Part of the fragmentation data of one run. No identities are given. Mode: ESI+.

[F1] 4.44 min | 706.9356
idx	Ion m/z	rel. int.
1	89.0592	57
2	193.0464	31
3	199.1324	89
4	239.1670	35
5	610.3560	35
6	630.8679	37
7	702.8816	37
8	704.3858	46
9	704.4326	52
10	705.3994	100

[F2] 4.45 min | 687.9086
idx	Ion m/z	rel. int.
1	133.0849	13
2	199.1301	12
3	588.3458	13
4	588.8395	16
5	684.3970	23
6	684.8993	30
7	685.3913	23
8	685.9125	14
9	686.3917	19
10	687.9064	100

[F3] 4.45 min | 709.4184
idx	Ion m/z	rel. int.
1	177.1138	6
2	215.1269	11
3	239.1635	8
4	321.2435	8
5	610.8585	7
6	706.4091	29
7	706.9149	25
8	707.4077	26
9	707.4438	37
10	709.4149	100

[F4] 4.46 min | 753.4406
idx	Ion m/z	rel. int.
1	133.0871	13
2	199.1333	20
3	239.1627	13
4	674.3895	14
5	749.4253	16
6	750.4230	45
7	750.9465	49
8	751.4086	21
9	751.4570	30
10	753.4420	100

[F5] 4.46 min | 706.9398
idx	Ion m/z	rel. int.
1	133.0849	30
2	199.1333	34
3	200.1336	25
4	239.1624	31
5	277.2188	25
6	321.2391	36
7	702.8927	24
8	703.4147	28
9	704.4315	24
10	705.4008	100

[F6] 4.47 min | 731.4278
idx	Ion m/z	rel. int.
1	89.0610	10
2	133.0835	11
3	199.1315	12
4	215.1384	8
5	239.1657	11
6	339.2541	10
7	728.4228	15
8	728.9195	27
9	729.4440	21
10	731.4286	100

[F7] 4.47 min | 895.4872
idx	Ion m/z	rel. int.
1	215.1308	8
2	491.2610	4
3	516.2210	4
4	878.4942	4
5	890.0002	4
6	891.5184	8
7	892.4518	4
8	893.4326	6
9	893.5294	7
10	895.4903	100

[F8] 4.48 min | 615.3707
idx	Ion m/z	rel. int.
1	89.0589	8
2	125.0969	11
3	201.1141	9
4	215.1291	13
5	601.3409	9
6	612.3110	27
7	612.8210	7
8	613.3204	44
9	613.8343	9
10	615.3728	100

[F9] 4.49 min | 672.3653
idx	Ion m/z	rel. int.
1	133.0861	34
2	215.1350	28
3	335.1900	19
4	524.2675	18
5	669.3095	28
6	669.3439	45
7	669.3729	49
8	669.8671	24
9	670.3422	30
10	672.3672	100

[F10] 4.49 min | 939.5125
idx	Ion m/z	rel. int.
1	215.1291	7
2	411.3047	4
3	935.4031	4
4	935.5057	5
5	935.5674	10
6	936.5235	4
7	936.5623	5
8	937.5083	4
9	937.5638	4
10	939.5144	100

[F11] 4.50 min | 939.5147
idx	Ion m/z	rel. int.
1	169.0962	3
2	215.1275	7
3	259.1554	3
4	521.3014	2
5	751.4026	3
6	935.5449	10
7	936.5569	8
8	937.5009	7
9	937.5730	5
10	939.5108	100

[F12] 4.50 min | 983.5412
idx	Ion m/z	rel. int.
1	89.0583	5
2	215.1264	4
3	216.1336	8
4	979.5094	5
5	979.5768	12
6	980.5125	4
7	980.5962	4
8	981.5442	5
9	981.5764	4
10	983.5403	100

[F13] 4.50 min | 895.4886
idx	Ion m/z	rel. int.
1	215.1321	12
2	586.8212	6
3	874.5131	7
4	891.4968	8
5	891.5269	9
6	892.4910	9
7	893.3835	6
8	893.4620	10
9	893.5161	15
10	895.4885	100

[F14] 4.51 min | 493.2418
idx	Ion m/z	rel. int.
1	83.0460	9
2	89.0624	10
3	133.0891	8
4	199.1340	11
5	227.1268	9
6	249.1101	14
7	305.1427	12
8	490.2575	9
9	491.2628	28
10	493.2436	100

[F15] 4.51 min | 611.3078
idx	Ion m/z	rel. int.
1	171.1011	24
2	199.1332	20
3	215.1293	30
4	223.0939	18
5	331.1960	19
6	411.2358	14
7	591.8484	17
8	608.3492	21
9	609.3533	36
10	611.3068	100

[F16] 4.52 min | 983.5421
idx	Ion m/z	rel. int.
1	215.1245	5
2	259.1582	2
3	641.2858	2
4	949.4796	2
5	979.5770	5
6	980.5398	3
7	980.6450	2
8	981.5316	4
9	981.5724	5
10	983.5353	100

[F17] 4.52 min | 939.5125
idx	Ion m/z	rel. int.
1	215.1241	3
2	378.0330	3
3	429.2061	3
4	507.3059	3
5	935.5236	3
6	935.5645	6
7	936.5466	4
8	936.6058	3
9	937.5042	6
10	939.5128	100

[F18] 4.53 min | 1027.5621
idx	Ion m/z	rel. int.
1	215.1275	5
2	216.1292	3
3	241.1456	2
4	259.1584	3
5	303.1819	6
6	1023.6033	7
7	1024.4788	3
8	1024.6007	5
9	1025.6334	4
10	1027.5653	100

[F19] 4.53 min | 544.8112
idx	Ion m/z	rel. int.
1	133.0839	39
2	149.0967	21
3	153.0924	18
4	169.1277	19
5	171.1030	16
6	189.1110	32
7	215.1311	100
8	347.2151	16
9	527.2864	22
10	542.3007	28

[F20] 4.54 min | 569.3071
idx	Ion m/z	rel. int.
1	89.0600	14
2	133.0866	9
3	189.1128	9
4	215.1286	46
5	216.1306	9
6	566.2970	29
7	566.3756	11
8	566.7988	11
9	567.3065	28
10	569.3065	100

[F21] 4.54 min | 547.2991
idx	Ion m/z	rel. int.
1	89.0587	22
2	125.0948	17
3	133.0867	44
4	189.1094	15
5	215.1299	93
6	259.1565	21
7	544.2857	31
8	544.7932	31
9	545.2965	47
10	545.3408	100

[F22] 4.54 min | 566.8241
idx	Ion m/z	rel. int.
1	89.0609	91
2	139.0775	25
3	177.1057	27
4	199.1308	30
5	215.1281	100
6	464.2588	38
7	549.2968	26
8	563.3779	84
9	564.3652	72
10	565.2961	64

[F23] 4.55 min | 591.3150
idx	Ion m/z	rel. int.
1	125.1005	10
2	133.0853	10
3	215.1277	38
4	387.2332	10
5	571.3195	14
6	588.3198	25
7	588.8264	14
8	589.3018	20
9	589.3389	20
10	591.3187	100

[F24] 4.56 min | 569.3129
idx	Ion m/z	rel. int.
1	89.0588	9
2	133.0865	12
3	189.1112	10
4	199.1339	9
5	215.1277	66
6	566.2969	18
7	566.3702	9
8	566.7966	17
9	567.3195	25
10	569.3048	100

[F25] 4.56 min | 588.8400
idx	Ion m/z	rel. int.
1	125.0972	16
2	199.1346	22
3	207.0574	14
4	215.1255	100
5	216.1303	13
6	387.2022	13
7	393.2159	14
8	431.2216	14
9	586.3292	27
10	587.3253	34

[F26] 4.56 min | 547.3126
idx	Ion m/z	rel. int.
1	121.0731	16
2	133.0864	28
3	215.1284	100
4	216.1274	26
5	259.1556	24
6	453.2630	27
7	527.2932	22
8	544.2983	47
9	544.7814	16
10	545.3367	42

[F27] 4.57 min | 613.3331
idx	Ion m/z	rel. int.
1	89.0609	8
2	99.0461	6
3	133.0847	7
4	189.1117	8
5	215.1273	53
6	216.1328	7
7	610.3246	20
8	610.8455	17
9	611.3343	29
10	613.3290	100

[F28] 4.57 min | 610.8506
idx	Ion m/z	rel. int.
1	89.0612	11
2	177.1124	10
3	215.1283	100
4	303.1813	8
5	593.3309	8
6	593.8408	15
7	607.3115	14
8	608.3797	10
9	609.2628	8
10	609.3398	21

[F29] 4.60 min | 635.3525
idx	Ion m/z	rel. int.
1	189.1133	14
2	199.1314	14
3	215.1272	54
4	216.1279	11
5	541.3248	11
6	615.3414	10
7	632.3333	34
8	632.8549	24
9	633.3578	31
10	635.3447	100

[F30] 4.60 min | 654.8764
idx	Ion m/z	rel. int.
1	89.0587	15
2	97.1023	13
3	157.1216	10
4	177.1105	13
5	215.1279	100
6	241.1454	11
7	303.1801	23
8	637.3530	15
9	651.3719	14
10	653.3585	16

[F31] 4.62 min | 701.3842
idx	Ion m/z	rel. int.
1	133.0852	15
2	171.1043	12
3	199.0784	11
4	215.1280	78
5	345.1987	14
6	698.3715	19
7	698.9048	54
8	699.3930	41
9	699.8678	12
10	701.3799	100

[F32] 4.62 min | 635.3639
idx	Ion m/z	rel. int.
1	89.0604	29
2	125.0966	21
3	133.0837	20
4	189.1092	19
5	215.1281	100
6	227.1268	17
7	391.2317	20
8	632.3516	29
9	632.8716	39
10	633.3607	81

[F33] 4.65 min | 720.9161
idx	Ion m/z	rel. int.
1	133.0850	16
2	215.1269	100
3	216.1318	21
4	259.1523	16
5	277.0957	16
6	493.2497	17
7	717.3746	32
8	718.4109	26
9	719.3392	19
10	720.9135	50

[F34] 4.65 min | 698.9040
idx	Ion m/z	rel. int.
1	133.0860	26
2	199.1347	24
3	215.1272	100
4	216.1328	28
5	360.2243	14
6	695.3939	17
7	696.3555	33
8	696.3884	36
9	697.3764	39
10	698.8967	47

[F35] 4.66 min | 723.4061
idx	Ion m/z	rel. int.
1	121.0727	13
2	215.1269	61
3	347.2055	12
4	720.3849	28
5	720.4784	12
6	720.9052	42
7	721.3398	15
8	721.3906	27
9	721.4231	36
10	723.3959	100

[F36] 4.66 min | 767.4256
idx	Ion m/z	rel. int.
1	171.1390	33
2	175.0950	29
3	215.1275	65
4	764.4184	30
5	764.4950	29
6	764.8867	26
7	764.9358	66
8	765.4507	65
9	765.9218	31
10	767.4158	100

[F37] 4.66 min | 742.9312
idx	Ion m/z	rel. int.
1	153.0887	21
2	183.1010	24
3	195.1004	23
4	199.1303	23
5	215.1293	100
6	537.2921	25
7	739.3826	36
8	740.3830	40
9	740.9506	27
10	742.9375	25

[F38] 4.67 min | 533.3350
idx	Ion m/z	rel. int.
1	215.1282	39
2	227.1283	51
3	345.2238	36
4	355.2147	42
5	373.2223	95
6	387.2359	64
7	515.3185	100
8	518.3326	35
9	531.3163	85
10	531.3680	51

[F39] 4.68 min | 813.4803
idx	Ion m/z	rel. int.
1	123.0371	13
2	133.0867	22
3	187.1178	14
4	657.3267	15
5	809.4300	15
6	809.4752	17
7	810.4297	30
8	811.4557	56
9	811.9521	38
10	813.4794	100

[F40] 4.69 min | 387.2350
idx	Ion m/z	rel. int.
1	81.0727	2
2	107.0849	4
3	145.1001	2
4	193.0427	3
5	229.0846	3
6	299.1486	3
7	371.2146	3
8	385.2380	9
9	385.2975	4
10	387.2350	100

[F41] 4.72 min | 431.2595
idx	Ion m/z	rel. int.
1	129.0703	5
2	145.1014	4
3	147.0832	4
4	171.1389	4
5	252.1692	5
6	333.2084	5
7	335.1502	4
8	429.2264	4
9	429.2527	8
10	431.2613	100

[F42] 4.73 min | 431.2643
idx	Ion m/z	rel. int.
1	83.0825	4
2	95.0476	3
3	121.0661	3
4	125.0927	3
5	133.0644	24
6	134.0699	3
7	297.1471	4
8	313.1948	3
9	429.2620	10
10	431.2617	100

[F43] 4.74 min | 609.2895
idx	Ion m/z	rel. int.
1	99.0468	12
2	133.0850	24
3	209.0803	19
4	227.1142	11
5	423.2072	12
6	592.8353	11
7	606.3318	30
8	607.3062	27
9	607.3467	21
10	609.2880	100

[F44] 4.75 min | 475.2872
idx	Ion m/z	rel. int.
1	149.1394	3
2	171.1395	7
3	188.1480	3
4	197.1170	3
5	268.1083	3
6	335.1440	4
7	397.2599	3
8	467.2701	3
9	473.2644	7
10	475.2844	100

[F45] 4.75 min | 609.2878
idx	Ion m/z	rel. int.
1	215.1260	17
2	227.1221	11
3	245.1394	14
4	371.2017	11
5	421.1877	26
6	423.1973	15
7	606.3297	20
8	606.8328	13
9	607.3132	37
10	609.2872	100

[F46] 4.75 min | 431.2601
idx	Ion m/z	rel. int.
1	133.0645	60
2	202.0974	5
3	279.1227	5
4	297.1332	42
5	395.2718	6
6	428.2301	6
7	429.1938	7
8	429.2265	9
9	429.2592	12
10	431.2616	100

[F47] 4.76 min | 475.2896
idx	Ion m/z	rel. int.
1	160.1147	3
2	171.1350	4
3	275.2170	3
4	291.1672	4
5	350.2634	3
6	461.2661	3
7	472.2551	3
8	473.2519	10
9	473.3302	3
10	475.2883	100

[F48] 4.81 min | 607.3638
idx	Ion m/z	rel. int.
1	133.0851	6
2	171.1383	14
3	199.1350	8
4	215.1185	8
5	235.1323	6
6	604.3192	10
7	604.3663	14
8	605.3325	46
9	605.8341	21
10	607.3687	100

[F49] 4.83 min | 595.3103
idx	Ion m/z	rel. int.
1	89.0567	10
2	161.1003	10
3	171.1068	9
4	215.1253	19
5	323.2564	16
6	409.2107	11
7	576.3201	11
8	592.3528	15
9	593.3261	33
10	595.3140	100

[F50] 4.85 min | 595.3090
idx	Ion m/z	rel. int.
1	133.1029	8
2	141.0912	8
3	175.1080	6
4	177.1160	8
5	209.0818	6
6	209.1122	6
7	215.1325	7
8	592.3406	22
9	593.3317	26
10	595.3120	100

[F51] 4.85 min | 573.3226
idx	Ion m/z	rel. int.
1	133.0855	20
2	171.1037	25
3	215.1294	35
4	245.1368	20
5	555.3121	38
6	556.3314	23
7	569.8322	20
8	570.3336	100
9	571.3458	95
10	573.3218	31

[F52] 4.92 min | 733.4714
idx	Ion m/z	rel. int.
1	89.0594	8
2	133.0832	7
3	337.2412	7
4	373.1816	7
5	713.3807	8
6	729.9008	7
7	730.4232	16
8	731.3699	9
9	731.4271	26
10	733.4717	100

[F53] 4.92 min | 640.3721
idx	Ion m/z	rel. int.
1	89.0597	17
2	185.1179	12
3	199.1317	22
4	323.2605	14
5	628.3556	18
6	628.8509	13
7	637.3223	32
8	637.3884	16
9	638.3551	16
10	640.3730	100

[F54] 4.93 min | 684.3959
idx	Ion m/z	rel. int.
1	89.0604	24
2	133.0839	18
3	215.1267	36
4	323.2599	21
5	681.3449	38
6	681.3931	22
7	682.3388	18
8	682.3927	26
9	682.4250	22
10	684.3945	100

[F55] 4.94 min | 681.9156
idx	Ion m/z	rel. int.
1	125.0982	40
2	199.1280	47
3	215.1278	46
4	321.2429	47
5	678.3986	35
6	678.8878	35
7	679.3624	84
8	679.4042	100
9	679.9037	75
10	680.3506	46

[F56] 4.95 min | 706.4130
idx	Ion m/z	rel. int.
1	133.0854	10
2	215.1259	24
3	277.2168	14
4	321.2448	10
5	703.3905	20
6	703.4300	33
7	703.9042	14
8	704.4250	34
9	704.8790	13
10	706.4094	100

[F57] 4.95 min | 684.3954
idx	Ion m/z	rel. int.
1	89.0578	15
2	121.0770	9
3	133.0846	16
4	215.1283	25
5	253.1384	9
6	585.3377	9
7	681.3568	21
8	681.4148	16
9	682.3662	22
10	684.3945	100

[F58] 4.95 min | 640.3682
idx	Ion m/z	rel. int.
1	89.0586	12
2	189.1177	11
3	197.1197	13
4	215.1263	35
5	323.2621	10
6	628.3494	14
7	637.3193	11
8	637.3650	12
9	638.3864	11
10	640.3660	100

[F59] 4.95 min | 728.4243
idx	Ion m/z	rel. int.
1	133.0864	25
2	215.1270	15
3	215.1388	17
4	277.2169	14
5	615.3849	14
6	725.3596	18
7	725.4080	32
8	726.3699	19
9	726.9125	16
10	728.4291	100

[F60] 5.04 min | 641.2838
idx	Ion m/z	rel. int.
1	227.1263	30
2	245.0699	29
3	263.0790	22
4	415.1675	13
5	453.1795	29
6	638.3382	15
7	638.4104	16
8	638.8596	12
9	639.3469	21
10	641.2899	100

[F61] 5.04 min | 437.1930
idx	Ion m/z	rel. int.
1	121.0385	14
2	189.1648	6
3	192.0964	5
4	219.1095	6
5	228.0988	6
6	375.2627	6
7	401.1788	5
8	417.2716	6
9	435.2773	23
10	437.1967	100

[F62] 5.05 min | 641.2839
idx	Ion m/z	rel. int.
1	89.0603	18
2	227.1286	32
3	245.0703	29
4	263.0810	29
5	453.1826	44
6	471.1902	21
7	638.4159	23
8	639.3361	30
9	639.3798	22
10	641.2861	100

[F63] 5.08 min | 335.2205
idx	Ion m/z	rel. int.
1	95.0820	6
2	99.0452	10
3	137.1316	6
4	166.1236	6
5	173.1321	11
6	220.1184	6
7	227.0701	7
8	233.1237	7
9	242.1016	8
10	335.2178	100

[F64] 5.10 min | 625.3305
idx	Ion m/z	rel. int.
1	245.9336	3
2	269.9371	3
3	289.9431	3
4	413.9778	3
5	477.9890	3
6	540.0081	8
7	558.0153	3
8	622.0291	100
9	623.0325	25
10	625.3213	13

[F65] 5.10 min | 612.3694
idx	Ion m/z	rel. int.
1	133.0860	28
2	177.1122	48
3	199.1322	37
4	215.1282	43
5	227.1279	40
6	323.2589	38
7	600.8508	25
8	609.3322	89
9	610.3321	100
10	612.3622	100

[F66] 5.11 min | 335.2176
idx	Ion m/z	rel. int.
1	156.8323	3
2	175.1081	3
3	177.9520	3
4	200.1333	3
5	251.1035	4
6	274.1254	3
7	279.1428	3
8	321.1689	4
9	333.2056	8
10	335.2215	100

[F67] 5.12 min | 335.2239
idx	Ion m/z	rel. int.
1	97.0636	3
2	119.0867	3
3	163.1160	3
4	164.1079	6
5	249.0943	3
6	264.1446	6
7	271.2368	3
8	332.0256	3
9	333.1996	16
10	335.2206	100

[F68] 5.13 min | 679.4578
idx	Ion m/z	rel. int.
1	184.0763	19
2	189.1146	19
3	215.1302	18
4	321.2426	21
5	676.3804	34
6	676.4211	32
7	676.8682	28
8	677.3160	18
9	677.3904	29
10	679.4600	100

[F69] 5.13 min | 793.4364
idx	Ion m/z	rel. int.
1	215.1237	14
2	625.3444	8
3	644.3659	9
4	664.3311	9
5	789.4362	9
6	790.4156	14
7	790.4652	11
8	791.3859	9
9	791.4709	27
10	793.4387	100

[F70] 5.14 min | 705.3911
idx	Ion m/z	rel. int.
1	133.0884	15
2	199.1310	17
3	211.1314	20
4	215.1310	32
5	701.4052	25
6	702.4102	58
7	702.9182	19
8	703.3519	31
9	703.4063	51
10	705.3918	100

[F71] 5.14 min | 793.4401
idx	Ion m/z	rel. int.
1	133.0865	19
2	173.1133	12
3	199.1308	15
4	785.4824	13
5	789.4562	21
6	789.9688	14
7	790.4570	22
8	791.4365	23
9	791.4713	29
10	793.4354	100

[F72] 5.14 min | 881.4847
idx	Ion m/z	rel. int.
1	177.1130	13
2	199.1342	19
3	571.3393	11
4	769.3663	9
5	877.4753	9
6	877.5325	20
7	878.4876	15
8	878.5387	8
9	879.5042	16
10	881.4896	100

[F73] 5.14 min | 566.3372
idx	Ion m/z	rel. int.
1	133.0887	50
2	199.1341	57
3	233.0759	46
4	245.1376	45
5	388.2695	45
6	562.8157	57
7	563.2941	59
8	563.3456	100
9	564.3186	51
10	564.3596	94

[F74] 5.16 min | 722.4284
idx	Ion m/z	rel. int.
1	133.0862	24
2	151.1168	23
3	215.1252	56
4	249.1465	19
5	705.3843	20
6	719.4053	50
7	719.4534	37
8	720.3998	100
9	720.8993	70
10	722.4233	54

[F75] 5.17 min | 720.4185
idx	Ion m/z	rel. int.
1	133.0861	36
2	167.1078	16
3	177.1084	20
4	197.1169	20
5	215.1262	100
6	717.3281	19
7	717.4155	49
8	717.9134	53
9	718.4233	54
10	718.9061	17

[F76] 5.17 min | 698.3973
idx	Ion m/z	rel. int.
1	151.1142	21
2	199.1315	23
3	215.1237	59
4	335.2198	25
5	377.2358	23
6	684.4031	25
7	695.3264	29
8	695.3823	62
9	696.3724	37
10	698.3966	100

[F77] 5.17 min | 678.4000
idx	Ion m/z	rel. int.
1	133.0858	30
2	184.0696	21
3	215.1281	41
4	675.3641	37
5	675.4086	26
6	675.8956	27
7	676.3718	66
8	676.4095	50
9	676.8666	71
10	678.3941	100

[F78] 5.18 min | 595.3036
idx	Ion m/z	rel. int.
1	125.0975	9
2	133.0879	11
3	177.1119	8
4	227.1280	9
5	339.2531	9
6	592.3474	12
7	592.3831	12
8	593.3245	27
9	593.3705	8
10	595.3089	100

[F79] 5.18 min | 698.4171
idx	Ion m/z	rel. int.
1	101.0619	61
2	133.0868	62
3	177.1124	61
4	199.1321	61
5	215.1267	80
6	337.2350	45
7	647.3463	50
8	695.3704	100
9	695.9030	93
10	696.3680	85

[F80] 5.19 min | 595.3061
idx	Ion m/z	rel. int.
1	89.0605	12
2	177.1158	7
3	181.0859	7
4	199.1327	12
5	215.1263	13
6	221.1391	7
7	321.2543	7
8	592.3589	21
9	593.3307	23
10	595.3085	100

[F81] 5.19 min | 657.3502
idx	Ion m/z	rel. int.
1	117.0921	29
2	199.1355	55
3	215.1285	55
4	227.1242	46
5	397.2253	64
6	415.2283	32
7	469.2486	43
8	654.3794	100
9	655.3334	45
10	655.3750	64

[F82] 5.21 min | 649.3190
idx	Ion m/z	rel. int.
1	167.1436	10
2	215.1280	24
3	335.2168	16
4	645.4097	18
5	646.3483	11
6	646.3874	15
7	646.4246	22
8	647.3718	23
9	647.4061	18
10	649.3221	100

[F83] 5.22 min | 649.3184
idx	Ion m/z	rel. int.
1	177.1077	10
2	199.1342	23
3	215.1292	11
4	335.2173	18
5	646.3331	15
6	646.3579	17
7	646.4209	28
8	647.3381	18
9	647.3982	26
10	649.3224	100

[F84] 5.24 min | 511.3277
idx	Ion m/z	rel. int.
1	121.1072	8
2	187.1492	7
3	349.2537	6
4	371.2156	7
5	425.2629	7
6	508.2922	9
7	508.7867	7
8	509.2568	10
9	509.3249	44
10	511.3253	100

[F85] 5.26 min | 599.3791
idx	Ion m/z	rel. int.
1	95.0838	9
2	133.0823	10
3	223.1334	9
4	227.1280	16
5	415.2265	10
6	596.3336	15
7	597.3235	18
8	597.3631	19
9	597.8467	15
10	599.3776	100

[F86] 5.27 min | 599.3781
idx	Ion m/z	rel. int.
1	171.1077	11
2	177.1161	11
3	215.1266	13
4	411.1139	12
5	539.3642	11
6	583.3834	10
7	596.3484	20
8	597.3163	20
9	597.3612	42
10	599.3755	100

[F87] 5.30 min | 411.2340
idx	Ion m/z	rel. int.
1	105.0732	8
2	190.0591	9
3	199.1449	8
4	201.1531	9
5	220.0906	9
6	239.1700	7
7	341.1740	12
8	393.2824	8
9	409.2677	12
10	411.2375	100

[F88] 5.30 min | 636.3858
idx	Ion m/z	rel. int.
1	89.0601	33
2	171.1404	29
3	177.1133	27
4	367.2422	24
5	633.3585	56
6	633.3983	45
7	633.8654	29
8	634.3619	68
9	634.8690	30
10	636.3865	100

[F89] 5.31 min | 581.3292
idx	Ion m/z	rel. int.
1	89.0614	16
2	101.0601	10
3	215.1249	10
4	293.2169	10
5	363.2179	12
6	578.3328	18
7	579.2934	22
8	579.3572	22
9	579.8237	12
10	581.3287	100

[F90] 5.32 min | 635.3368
idx	Ion m/z	rel. int.
1	133.0840	17
2	161.1327	10
3	190.1267	11
4	215.1314	21
5	240.1660	10
6	249.1098	14
7	632.3518	16
8	632.4757	10
9	633.3586	45
10	635.3431	100

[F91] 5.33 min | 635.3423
idx	Ion m/z	rel. int.
1	89.0597	16
2	133.0847	20
3	199.1291	20
4	475.2362	13
5	632.3289	17
6	632.3601	24
7	632.4742	14
8	632.8694	31
9	633.3588	69
10	635.3411	100

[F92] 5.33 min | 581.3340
idx	Ion m/z	rel. int.
1	89.0557	11
2	135.0842	13
3	155.1090	11
4	325.2765	11
5	371.2477	10
6	455.2448	10
7	562.3695	14
8	578.3087	12
9	579.3576	29
10	581.3337	100

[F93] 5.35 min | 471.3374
idx	Ion m/z	rel. int.
1	83.0475	51
2	107.0874	47
3	133.1026	45
4	145.0888	51
5	291.1635	46
6	293.2094	55
7	410.1707	48
8	435.3200	48
9	469.2901	90
10	469.3326	100

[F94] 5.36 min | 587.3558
idx	Ion m/z	rel. int.
1	133.0894	36
2	227.1259	100
3	277.1542	44
4	292.1024	30
5	293.2082	45
6	335.2210	32
7	397.2360	32
8	569.3326	71
9	584.3274	51
10	585.3262	56

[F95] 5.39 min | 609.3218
idx	Ion m/z	rel. int.
1	215.1267	14
2	293.2161	13
3	337.2372	12
4	399.2392	10
5	421.2252	19
6	437.2259	9
7	460.3948	10
8	606.3626	10
9	607.3532	20
10	609.3275	100

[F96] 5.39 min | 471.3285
idx	Ion m/z	rel. int.
1	95.0877	10
2	137.1377	12
3	149.0945	11
4	165.0909	9
5	371.2507	8
6	428.1747	9
7	453.3612	12
8	468.3058	16
9	469.3042	29
10	471.3311	100

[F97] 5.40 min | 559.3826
idx	Ion m/z	rel. int.
1	189.1111	6
2	227.1285	10
3	306.2351	6
4	337.2367	7
5	357.2256	7
6	363.2719	6
7	557.3163	10
8	557.3591	20
9	557.8303	6
10	559.3833	100

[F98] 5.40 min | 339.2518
idx	Ion m/z	rel. int.
1	113.0605	9
2	197.1785	16
3	277.2173	12
4	291.1774	13
5	295.1544	9
6	297.1528	10
7	321.1865	9
8	337.2331	44
9	337.2991	12
10	339.2470	100

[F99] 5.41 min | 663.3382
idx	Ion m/z	rel. int.
1	133.0986	10
2	145.1002	10
3	199.1331	10
4	215.1257	10
5	355.2086	12
6	625.4518	17
7	660.3753	13
8	660.8714	12
9	661.3801	34
10	663.3381	100

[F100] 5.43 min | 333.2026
idx	Ion m/z	rel. int.
1	98.9865	11
2	189.1174	12
3	197.0892	9
4	197.1313	17
5	263.0905	11
6	275.1964	9
7	290.1655	10
8	331.2086	10
9	331.3400	15
10	333.2055	100
